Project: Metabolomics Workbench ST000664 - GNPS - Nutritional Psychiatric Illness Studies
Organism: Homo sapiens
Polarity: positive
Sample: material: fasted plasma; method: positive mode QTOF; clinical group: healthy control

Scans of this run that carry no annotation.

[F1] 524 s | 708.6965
59.0627;15.1%|264.2718;1.0%|334.2761;0.9%|339.2921;2.0%|360.2938;0.9%|363.3179;1.2%|386.3391;0.9%|579.5331;1.1%|593.5091;1.1%|632.6318;3.5%|650.6333;0.8%|673.5525;10.7%|691.4699;0.8%|691.5806;2.9%|708.6924;100.0%

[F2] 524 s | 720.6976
59.0629;11.0%|184.0698;3.2%|264.2706;0.6%|317.2054;0.7%|369.3579;3.1%|579.5232;14.1%|605.5334;2.9%|605.5607;2.0%|644.6179;3.4%|644.6365;0.7%|662.5202;1.4%|703.5727;1.8%|720.6948;100.0%

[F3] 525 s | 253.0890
59.0634;46.5%|88.9381;2.7%|114.9517;2.5%|116.9684;73.5%|134.9790;6.7%|152.9901;2.2%|195.0374;100.0%|253.0926;10.6%

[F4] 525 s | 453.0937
156.9596;2.8%|217.0172;28.5%|259.0637;100.0%|277.0862;4.9%|393.1568;2.9%|453.0901;24.2%

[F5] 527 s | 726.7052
59.0625;12.1%|310.3130;2.2%|370.3544;2.4%|371.3492;2.4%|439.3394;2.1%|453.3617;4.2%|467.3963;10.8%|495.4349;11.3%|495.4499;5.9%|523.4631;3.4%|543.4971;4.1%|611.5355;3.5%|622.5422;1.9%|650.6306;4.7%|667.4896;10.3%|668.4465;1.9%|668.6169;13.7%|668.6448;13.1%|685.4237;3.9%|709.6017;4.0%|724.3785;2.7%|726.7021;100.0%

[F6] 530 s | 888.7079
59.0630;6.1%|184.0725;5.5%|195.0359;31.3%|253.0893;100.0%|429.3722;4.2%|430.3799;2.0%|503.3334;3.6%|577.5292;6.4%|623.4756;4.8%|661.5430;3.3%|694.6195;2.5%|694.6909;15.8%|792.6176;2.7%|803.6420;2.7%|829.6041;8.0%|830.6810;10.2%|830.7137;25.7%|844.5717;2.8%|853.7203;3.8%|870.7020;7.6%

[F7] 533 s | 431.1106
116.9682;16.3%|134.9794;5.7%|195.0357;71.7%|237.0831;100.0%|431.1154;11.4%

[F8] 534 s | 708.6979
59.0630;13.4%|264.2661;1.2%|409.3320;2.1%|411.3455;9.2%|437.3645;2.8%|463.3761;2.2%|465.3945;1.2%|491.4090;9.1%|493.4327;0.7%|519.4411;8.6%|521.4581;1.6%|547.4740;2.8%|575.5054;2.2%|632.6307;4.5%|691.4978;0.6%|708.6953;100.0%

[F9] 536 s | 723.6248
59.0627;17.0%|264.2640;1.4%|323.2241;1.9%|335.2166;0.7%|341.2280;0.6%|341.2466;0.7%|454.2199;1.6%|580.3576;0.7%|608.5746;0.7%|632.6403;2.2%|650.6309;0.7%|650.6521;0.8%|663.5217;4.2%|665.5599;1.2%|688.5829;0.9%|706.5034;17.3%|721.3031;1.6%|723.6206;100.0%

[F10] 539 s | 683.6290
59.0631;31.4%|135.1181;7.6%|265.2688;9.9%|314.2817;9.3%|368.3448;16.7%|383.3150;35.5%|384.3155;57.4%|385.3484;49.8%|386.3487;49.1%|409.3421;31.4%|410.3348;100.0%|437.3647;10.9%|438.3675;33.8%|496.4428;14.5%|523.4716;24.9%|524.4750;74.0%|550.4792;16.0%|550.5090;10.2%|577.5190;16.7%|578.5230;98.7%|623.3046;10.9%|665.6407;19.1%

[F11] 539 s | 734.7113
59.0643;12.3%|184.0741;23.0%|263.2345;6.9%|435.3430;10.7%|437.3622;47.9%|437.3991;5.9%|439.3775;28.3%|439.3986;6.9%|463.3841;30.8%|491.4090;9.4%|517.4259;58.0%|519.4427;12.1%|545.4501;8.6%|545.4729;8.8%|547.4645;19.8%|573.4763;15.4%|573.4946;14.5%|601.5055;5.8%|634.6558;5.9%|674.6472;6.1%|717.6044;21.8%|734.7109;100.0%

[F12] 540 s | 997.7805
59.0625;3.2%|184.0734;2.5%|219.1660;2.2%|371.0623;4.3%|427.3585;5.3%|429.3754;100.0%|430.3854;10.3%|445.3706;38.4%|488.4367;4.5%|503.4098;7.4%|859.5153;2.2%|937.5560;4.5%|937.5970;3.4%|979.8705;4.6%|997.7919;85.4%

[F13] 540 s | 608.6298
217.0130;0.5%|268.2984;20.3%|286.3024;0.6%|286.3170;1.4%|340.3574;7.6%|414.2657;0.5%|590.6221;23.1%|591.5480;1.5%|608.6308;100.0%

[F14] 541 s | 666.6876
59.0623;12.6%|178.1109;0.6%|264.2637;1.4%|367.3159;1.2%|369.3573;9.4%|630.6038;1.2%|648.6519;13.4%|666.6848;100.0%

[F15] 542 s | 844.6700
116.9688;4.9%|184.0734;22.4%|185.0769;2.6%|195.0357;100.0%|632.6409;5.1%|786.6000;24.7%

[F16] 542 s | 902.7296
59.0629;14.2%|184.0753;3.1%|195.0361;22.5%|253.0890;100.0%|603.5356;5.6%|672.6284;3.0%|708.7013;18.2%|719.6031;2.4%|719.6311;6.2%|843.5851;2.1%|843.6235;26.4%|844.6805;7.5%|885.7349;3.7%

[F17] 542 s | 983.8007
289.2889;4.2%|307.3031;4.2%|427.3583;3.7%|429.3715;11.7%|445.3659;100.0%|463.3782;4.5%|485.4081;2.6%|503.4196;13.8%|789.6020;4.6%|789.6351;8.1%|907.7467;3.0%|983.7969;74.4%

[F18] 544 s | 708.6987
59.0629;14.4%|264.2683;1.4%|313.2733;1.7%|361.3074;2.2%|409.3294;1.6%|411.3454;2.7%|435.3447;5.2%|437.3606;1.5%|463.3739;0.9%|549.4860;7.4%|575.5004;2.8%|603.5331;0.5%|614.6152;0.6%|632.6288;4.2%|650.6426;2.6%|673.5736;2.7%|691.5808;2.6%|708.6937;100.0%

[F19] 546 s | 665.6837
264.2670;5.1%|265.2722;3.8%|266.2822;2.0%|278.2841;19.5%|279.2872;16.5%|296.2953;2.6%|297.2974;2.2%|617.6379;2.6%|629.6440;8.8%|647.6527;100.0%

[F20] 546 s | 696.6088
293.2083;4.8%|311.2210;5.2%|313.2753;3.5%|369.3549;37.9%|397.3310;16.8%|409.3311;7.9%|411.3501;6.0%|423.3435;31.5%|425.3570;5.0%|425.3760;3.4%|451.3708;4.1%|479.4103;6.5%|495.4333;5.0%|549.4849;11.0%|549.5176;3.5%|563.5153;4.8%|577.5206;12.2%|581.5416;26.1%|678.6558;3.8%|678.6768;5.7%|679.5771;3.6%|696.6093;100.0%

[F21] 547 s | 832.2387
73.0495;1.2%|147.0597;2.0%|184.0708;5.3%|221.0869;4.7%|281.0504;10.3%|295.1030;1.4%|299.0598;0.9%|341.0065;2.0%|355.0708;24.1%|400.9780;1.8%|415.0339;2.9%|415.0506;1.5%|429.0972;6.7%|503.1007;4.4%|503.1183;1.2%|577.1284;4.7%|649.5334;1.8%|772.5990;2.5%|773.5074;3.0%|815.2267;1.6%|815.6801;1.0%|832.2380;100.0%

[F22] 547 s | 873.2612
59.0622;4.9%|184.0730;8.7%|195.0356;3.8%|813.5995;2.0%|815.6868;13.2%|873.2705;100.0%

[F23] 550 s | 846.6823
116.9679;1.3%|184.0730;9.1%|195.0361;19.8%|383.3701;1.7%|661.6114;1.2%|787.6111;1.3%|788.6132;37.5%|811.6948;0.9%|829.6863;0.9%|829.7214;0.9%|846.6940;100.0%

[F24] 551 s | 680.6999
59.0630;14.5%|367.3350;7.0%|369.3513;17.0%|383.3334;1.8%|427.0100;1.2%|439.2087;3.1%|495.2610;9.5%|551.3242;11.4%|607.3890;16.2%|622.6492;2.5%|644.6332;1.2%|645.5547;7.1%|662.6682;7.9%|663.4520;55.5%|680.7013;100.0%

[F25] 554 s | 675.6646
360.3524;83.8%|640.6279;100.0%|658.6378;4.0%|675.6645;24.1%

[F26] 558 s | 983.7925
165.0946;2.6%|184.0752;3.4%|195.0363;5.6%|417.3700;2.7%|427.3519;2.7%|429.3708;99.6%|430.3762;10.5%|445.3648;36.2%|446.3687;8.2%|447.3828;7.0%|503.4113;3.5%|640.6245;3.7%|641.6353;4.7%|789.5808;2.1%|789.6182;26.5%|789.6490;6.7%|889.7398;2.6%|948.8246;2.0%|966.7675;5.5%|983.7966;100.0%

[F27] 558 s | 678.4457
292.3000;2.7%|360.3514;3.0%|361.3547;7.0%|362.3573;7.3%|363.3624;3.9%|641.6351;5.7%|642.6328;17.1%|643.6375;100.0%|660.6651;12.3%

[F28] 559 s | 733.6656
360.3518;15.4%|640.6276;100.0%|642.6288;10.6%|697.5856;2.5%|733.6678;31.1%

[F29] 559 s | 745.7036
59.0644;0.8%|70.0700;0.5%|88.0767;25.6%|184.0720;5.0%|191.1090;1.2%|195.0354;0.9%|471.4138;1.4%|604.5493;3.1%|680.6066;1.1%|685.6566;1.1%|745.7063;100.0%

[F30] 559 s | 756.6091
100.1142;0.8%|337.2408;20.0%|355.2520;4.3%|397.2947;2.5%|416.3077;1.2%|696.5858;37.7%|714.6032;1.2%|756.6036;100.0%

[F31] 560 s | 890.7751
232.9912;1.9%|261.2207;4.1%|573.4875;17.1%|575.5013;11.4%|576.5072;5.9%|577.5132;16.7%|590.4833;6.9%|591.4888;13.4%|592.4975;8.9%|593.5070;10.5%|599.5022;14.7%|601.5182;12.8%|602.5223;5.9%|603.5234;7.0%|616.4978;5.1%|617.5045;7.2%|680.6315;1.9%|696.5839;2.4%|837.7357;5.3%|855.7405;70.6%|873.7441;6.8%|890.7698;100.0%

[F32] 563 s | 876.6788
184.0746;3.5%|195.0366;3.4%|217.0186;17.2%|218.0222;5.0%|561.4886;2.4%|563.4960;3.3%|575.5067;5.3%|577.5101;17.8%|579.5029;5.1%|589.5142;7.1%|591.4916;4.6%|603.5271;11.1%|605.5111;2.1%|617.5138;2.7%|680.6208;5.3%|681.6207;12.7%|682.6254;41.3%|754.5465;1.8%|791.6198;1.8%|816.5435;2.5%|859.7388;3.0%|876.6683;100.0%

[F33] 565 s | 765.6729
59.0631;10.4%|467.4053;1.1%|469.4105;1.2%|470.4177;1.2%|491.4009;1.3%|548.4684;1.5%|580.5365;4.2%|680.6193;49.4%|683.6322;1.1%|689.5855;1.0%|703.6050;2.5%|748.6418;1.3%|765.6674;100.0%

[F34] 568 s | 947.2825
59.0630;4.8%|100.1128;0.7%|195.0327;0.6%|253.0903;3.5%|804.5698;0.6%|887.5930;1.2%|947.2830;100.0%

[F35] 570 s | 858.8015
59.0634;8.8%|184.0733;18.5%|195.0358;20.0%|196.0432;3.9%|521.4641;3.1%|545.4556;5.7%|547.4714;100.0%|549.4897;59.9%|559.4367;4.1%|571.4778;7.5%|573.4878;7.5%|575.5036;37.0%|585.4501;5.5%|599.5025;54.0%|601.5181;13.9%|613.4941;3.2%|763.5150;6.4%|775.5380;5.3%|782.7311;6.3%|793.5561;8.1%|823.6890;3.8%|841.6943;37.5%

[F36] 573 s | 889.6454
116.9697;6.3%|195.0363;100.0%|543.4376;10.0%|544.4432;10.9%|552.5084;7.1%|567.4382;7.8%|568.4420;12.8%|570.4564;8.6%|575.5207;6.6%|576.5042;18.7%|577.5298;9.7%|578.5219;28.8%|589.4765;12.3%|590.4824;23.3%|591.4876;6.8%|592.4976;7.3%|602.5151;9.9%|615.5004;30.1%|616.4961;54.7%|622.5056;7.2%|872.6799;8.0%|872.7388;73.8%

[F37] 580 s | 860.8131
59.0623;2.4%|195.0353;5.2%|547.4753;5.7%|549.4794;4.3%|561.4465;2.1%|563.4651;2.6%|573.4863;6.5%|575.5015;8.8%|601.5165;100.0%|603.5261;4.0%|603.5495;2.3%|843.6868;4.2%|843.7169;2.3%|846.6611;2.8%|860.8077;44.6%

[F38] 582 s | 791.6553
491.4088;14.8%|492.4132;23.5%|493.4250;50.7%|494.4278;80.1%|495.4408;40.5%|496.4433;64.6%|517.4235;39.6%|518.4291;69.1%|519.4377;26.9%|520.4421;46.9%|522.4566;9.6%|545.4558;19.0%|546.4594;45.6%|547.4728;8.5%|548.4711;21.1%|573.4875;38.7%|574.4904;100.0%|575.5028;11.7%|576.5034;33.4%|602.5236;21.2%|756.6561;10.8%|774.6663;36.6%

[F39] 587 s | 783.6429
59.0630;6.1%|60.0660;0.5%|184.0729;3.2%|185.0784;0.5%|495.4374;0.6%|529.4254;0.6%|561.4892;0.6%|724.5043;0.7%|781.1577;0.8%|783.6432;100.0%

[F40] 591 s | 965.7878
217.0180;6.8%|429.3725;41.4%|445.3668;6.8%|771.6445;100.0%|965.7764;17.6%

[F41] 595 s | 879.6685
797.6605;100.0%|862.6804;2.4%

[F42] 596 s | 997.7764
116.9681;2.9%|195.0360;51.8%|196.0402;10.7%|429.3721;100.0%|445.3664;6.4%|923.7108;5.6%

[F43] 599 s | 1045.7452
116.9696;5.8%|195.0365;100.0%|823.6954;2.1%|824.6823;2.0%|850.6965;6.6%|851.7014;25.6%|875.7192;2.5%|900.7136;2.2%|1045.7404;97.6%

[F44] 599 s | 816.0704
184.0736;100.0%|185.0767;3.8%|250.2556;5.0%|495.4305;4.1%|516.5138;39.2%|517.4240;3.4%|518.5238;14.6%|520.5597;2.7%|521.4645;3.2%|549.4769;3.5%|549.5022;7.5%|551.5015;3.4%|577.5241;17.1%|599.5005;4.3%|604.0308;4.3%|614.6196;3.1%|622.0450;2.6%|758.5836;4.3%|797.7030;2.5%|798.7633;9.2%|798.7964;4.4%|799.6454;2.5%

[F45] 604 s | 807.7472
507.4393;39.4%|508.4415;73.1%|509.4556;52.0%|510.4577;100.0%|520.4427;33.8%|521.4551;41.8%|522.4591;79.2%|533.4608;32.1%|534.4573;64.7%|535.4703;33.9%|536.4724;67.6%|547.4700;40.3%|548.4752;84.5%|549.4882;20.9%|550.4893;41.9%|561.4883;34.9%|562.4912;89.2%|563.5016;19.1%|564.5025;40.4%|576.5097;20.4%|589.5174;22.1%|590.5212;71.9%

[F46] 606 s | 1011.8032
59.0629;4.2%|195.0356;2.5%|849.6770;1.6%|877.7119;1.0%|926.7315;13.1%|951.6934;13.9%|952.6801;1.3%|952.7026;1.1%|967.7293;0.8%|1011.8024;100.0%

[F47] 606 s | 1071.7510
116.9687;3.8%|195.0357;80.0%|207.0323;2.5%|221.0854;7.7%|222.0832;1.9%|223.0804;3.1%|281.0557;2.9%|282.0551;2.1%|295.1001;4.5%|296.1016;3.7%|369.1194;2.2%|370.1178;5.0%|371.1155;3.1%|876.7091;16.9%|877.7122;64.0%|901.7308;4.1%|1071.7577;100.0%

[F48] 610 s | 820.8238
211.2056;3.6%|237.2215;2.2%|239.2372;3.6%|263.2374;6.5%|265.2529;4.3%|285.2426;3.0%|313.2740;3.8%|339.2901;2.1%|519.4399;8.3%|521.4536;95.2%|523.4686;84.5%|545.7178;2.1%|547.4689;100.0%|549.4849;70.7%|575.4998;88.6%|577.5156;49.7%|603.5316;56.7%|785.6996;3.3%|803.7106;15.1%|818.1002;6.7%

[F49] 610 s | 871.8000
287.2373;9.2%|313.2741;11.2%|314.2765;5.7%|549.4869;63.7%|550.4896;100.0%|551.5009;9.3%|552.5052;15.7%|571.4706;11.6%|572.4737;23.3%|573.4857;15.9%|574.4892;30.4%|575.5015;29.7%|576.5052;54.9%|577.5170;14.8%|578.5201;26.6%|597.4856;31.2%|598.4893;69.3%|599.5010;12.0%|600.5051;27.6%|626.5212;12.8%|836.7144;10.5%|854.7292;71.3%

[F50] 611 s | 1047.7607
116.9684;4.8%|195.0361;100.0%|852.7092;12.7%|853.7131;45.5%|901.7145;2.3%|1047.7535;96.7%

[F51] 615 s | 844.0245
233.1877;20.1%|285.2397;14.0%|287.2382;18.7%|509.4577;16.6%|521.4570;14.7%|522.4645;14.0%|523.4706;100.0%|537.4731;19.9%|544.5454;93.4%|546.5518;25.1%|547.4766;30.9%|548.4752;12.9%|549.4835;23.0%|549.5056;14.0%|565.5069;18.2%|571.4604;36.7%|577.5121;43.8%|599.5005;26.3%|785.5964;21.5%|785.6738;17.2%|826.7772;17.2%|826.8087;29.1%

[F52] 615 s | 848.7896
313.2736;4.0%|314.2776;3.8%|547.4703;12.1%|548.4746;32.6%|549.4811;53.8%|550.4894;70.3%|551.4938;80.8%|552.5051;28.0%|553.5084;28.0%|573.4860;21.5%|574.4896;75.0%|575.4941;100.0%|576.5047;48.7%|577.5080;56.3%|578.5212;5.0%|579.5238;5.2%|601.5178;6.2%|602.5207;24.5%|603.5245;34.4%|813.7184;7.9%|831.7308;31.8%|846.0304;4.5%

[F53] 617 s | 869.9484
509.4536;42.6%|521.4658;28.7%|523.4578;34.9%|523.4893;38.3%|535.4619;41.2%|535.4844;51.9%|537.4923;65.6%|549.4836;100.0%|550.4982;36.9%|551.5120;24.6%|552.5167;39.4%|563.4925;52.2%|563.5134;41.2%|571.4481;30.0%|572.5921;25.1%|576.4892;40.2%|578.5262;38.9%|591.5394;53.5%|595.4719;51.1%|596.4779;74.5%|811.6862;41.8%|834.7487;48.4%

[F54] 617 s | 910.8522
264.2686;5.8%|269.2270;4.7%|287.2368;6.2%|325.2751;3.7%|339.2885;6.5%|563.5005;16.7%|577.5162;5.8%|587.4990;5.8%|589.5169;100.0%|591.5339;9.4%|601.5197;11.5%|606.6144;3.8%|611.5011;25.9%|612.6069;9.1%|613.5165;16.4%|623.4982;15.1%|625.5155;24.5%|637.5165;11.0%|651.5341;6.9%|875.7436;3.7%|892.8425;52.3%|893.7531;44.6%

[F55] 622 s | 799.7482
184.0726;1.4%|239.2358;1.0%|411.0474;1.3%|495.4412;2.2%|496.4474;2.9%|497.4501;3.5%|498.4514;4.0%|523.4707;10.8%|524.4749;19.0%|525.4773;38.3%|526.4805;28.8%|551.5048;6.2%|552.5044;6.6%|553.5070;15.3%|554.5121;15.0%|579.5394;1.5%|580.5401;1.2%|581.5375;2.8%|582.5372;3.4%|606.0787;1.4%|797.1686;1.3%|799.7474;100.0%

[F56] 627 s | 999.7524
100.1137;10.9%|116.9697;5.3%|195.0371;100.0%|849.7843;2.0%|879.7599;2.6%|939.7364;4.3%|999.7538;73.2%

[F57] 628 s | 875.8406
239.2380;2.9%|245.2267;2.8%|263.2379;8.9%|264.2412;4.3%|265.2536;4.8%|313.2746;5.0%|314.2781;2.7%|339.2902;4.1%|552.5061;3.0%|573.4862;2.8%|574.4914;4.9%|575.5009;73.2%|576.5043;93.7%|577.5162;71.9%|578.5193;91.4%|601.5165;76.0%|602.5204;100.0%|603.5368;13.4%|604.5358;28.9%|840.7518;8.8%|858.7609;47.6%|872.9766;7.9%

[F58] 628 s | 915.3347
59.0631;2.5%|609.8686;9.8%|610.8723;79.3%|611.8786;82.0%|612.8853;58.6%|613.8913;24.3%|614.8960;3.4%|915.3303;100.0%

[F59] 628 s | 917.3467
610.8909;3.8%|611.8805;22.5%|612.8845;100.0%|613.8911;75.4%|614.8971;15.0%|914.3967;2.9%|917.3433;76.9%

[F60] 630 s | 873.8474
239.2383;4.3%|287.2377;4.3%|313.2740;10.0%|314.2757;5.0%|549.4767;3.3%|551.5039;27.9%|552.5052;55.9%|573.4863;20.0%|574.4910;30.6%|575.5023;70.3%|576.5062;92.7%|577.5157;41.6%|578.5239;37.1%|599.5027;37.2%|600.5056;100.0%|601.5162;36.2%|602.5228;17.6%|606.5528;5.9%|838.7105;4.2%|838.7459;5.3%|856.7471;50.4%|870.9431;4.6%

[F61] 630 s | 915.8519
59.0634;36.0%|609.8674;2.7%|610.8699;30.2%|611.8773;100.0%|612.8841;83.7%|613.8882;33.2%|614.8916;4.3%|879.7434;2.0%|912.8617;2.3%

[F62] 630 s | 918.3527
611.8983;4.5%|612.8844;29.3%|613.8889;100.0%|614.8971;28.7%|615.8945;2.4%|915.3937;2.8%|918.3467;68.8%

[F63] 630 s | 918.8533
612.8844;9.5%|613.8905;100.0%|614.8955;40.8%|615.8976;2.7%
